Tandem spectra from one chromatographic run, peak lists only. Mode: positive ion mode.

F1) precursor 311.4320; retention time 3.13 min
strong (>30%): 175.039 251.092
medium (5-30%): 70.066 147.045 207.066 252.094 292.165
weak (<5%): 119.050 129.101 208.069

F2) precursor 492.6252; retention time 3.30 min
strong (>30%): 129.103 258.073
medium (5-30%): 70.067 84.080 141.100 169.132 183.148 199.107 227.105 259.077

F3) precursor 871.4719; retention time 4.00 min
strong (>30%): 227.101 245.114 871.473
medium (5-30%): 183.151 211.143 268.165 340.188 367.239 593.334 706.411

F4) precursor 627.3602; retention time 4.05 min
strong (>30%): 624.035
medium (5-30%): 110.072 169.133 542.006 623.969 625.038
weak (<5%): 129.098 395.968 477.996 625.333

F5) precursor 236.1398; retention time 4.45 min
strong (>30%): 182.128
medium (5-30%): 126.065 139.072 140.081 153.089 183.131 193.083 236.139
weak (<5%): 124.051 138.068

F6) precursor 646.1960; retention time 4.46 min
strong (>30%): 333.063 336.121
medium (5-30%): 334.063 337.121
weak (<5%): 314.137 335.062 338.112 370.095

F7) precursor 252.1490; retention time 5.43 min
strong (>30%): 123.091 130.065
medium (5-30%): 131.066 252.146
weak (<5%): 124.093 135.090 233.159

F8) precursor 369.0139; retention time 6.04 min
strong (>30%): 135.044
medium (5-30%): 136.048 149.059 151.075 177.093 189.089 277.124 304.110 305.115
weak (<5%): 286.146

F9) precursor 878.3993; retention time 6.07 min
strong (>30%): 308.126
medium (5-30%): 309.129 326.136
weak (<5%): 327.140 456.691 457.192 593.263

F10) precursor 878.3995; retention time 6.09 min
strong (>30%): 308.126
medium (5-30%): 309.129 326.137
weak (<5%): 310.133 593.263

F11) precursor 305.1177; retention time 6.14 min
strong (>30%): 143.048 155.053 185.062 201.053 213.054 235.027 237.039 239.020 253.042 263.023

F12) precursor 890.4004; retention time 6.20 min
strong (>30%): 308.126 320.125
medium (5-30%): 309.130 321.129
weak (<5%): 322.133 605.281

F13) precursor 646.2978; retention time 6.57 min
strong (>30%): 334.142
medium (5-30%): 335.145 336.155 337.104 352.152
weak (<5%): 337.157 338.109

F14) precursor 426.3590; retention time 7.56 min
strong (>30%): 85.029 426.360
medium (5-30%): 144.103 367.289
weak (<5%): 86.032 265.253

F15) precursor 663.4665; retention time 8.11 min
strong (>30%): 663.466
medium (5-30%): 622.029

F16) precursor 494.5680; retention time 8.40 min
strong (>30%): 494.567
medium (5-30%): 307.109 363.171
weak (<5%): 419.233 441.218

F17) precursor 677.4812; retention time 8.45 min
strong (>30%): 677.481
weak (<5%): 577.526

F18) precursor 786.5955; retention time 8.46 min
strong (>30%): 184.073
medium (5-30%): 185.077 657.585 658.584 664.626 665.631 786.599
weak (<5%): 298.280 659.582 686.599

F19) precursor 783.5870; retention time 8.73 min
strong (>30%): 184.073
medium (5-30%): 185.076 657.581 658.585
weak (<5%): 183.044 397.370 599.507 659.584 686.608 687.614

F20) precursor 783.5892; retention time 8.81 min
strong (>30%): 184.073
medium (5-30%): 185.074 657.579 658.583
weak (<5%): 146.981 183.042 397.363 599.505 659.586 686.600

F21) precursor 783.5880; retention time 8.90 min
strong (>30%): 184.073
medium (5-30%): 146.983 657.580 658.586
weak (<5%): 183.045 185.078 599.501 659.586 686.605 723.501

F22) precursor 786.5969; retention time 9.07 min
strong (>30%): 184.073
medium (5-30%): 185.076 657.581 658.586 664.624 786.598
weak (<5%): 298.277 665.623 784.583

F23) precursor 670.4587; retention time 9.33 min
strong (>30%): 670.456
medium (5-30%): 573.492 575.508 667.400

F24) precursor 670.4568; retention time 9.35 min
strong (>30%): 670.455
medium (5-30%): 573.489 575.503 667.389 667.423 668.407

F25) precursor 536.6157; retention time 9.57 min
strong (>30%): 536.613
medium (5-30%): 282.278

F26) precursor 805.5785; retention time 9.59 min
strong (>30%): 148.997 678.639 679.640 683.600 805.573
medium (5-30%): 146.980 679.556 680.567 680.637 684.604

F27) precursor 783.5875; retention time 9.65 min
strong (>30%): 184.073
medium (5-30%): 657.582 658.584
weak (<5%): 185.076 397.366

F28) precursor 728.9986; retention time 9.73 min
strong (>30%): 601.517 728.999
medium (5-30%): 135.116 339.289 599.503 600.501 602.525 603.535
weak (<5%): 184.075 341.305

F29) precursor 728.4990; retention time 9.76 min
strong (>30%): 728.499
medium (5-30%): 339.291 599.504 600.506 601.519 602.520 603.534
weak (<5%): 148.997 184.076 341.303

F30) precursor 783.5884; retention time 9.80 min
strong (>30%): 184.073
medium (5-30%): 657.583 658.585
weak (<5%): 124.999 185.075 659.589

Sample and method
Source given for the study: food metagenome
Acquired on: maXis
Material: food
Method: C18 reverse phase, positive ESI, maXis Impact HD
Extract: ethanol-water
Title: GFOP - Food - Plate1-26;28
MassIVE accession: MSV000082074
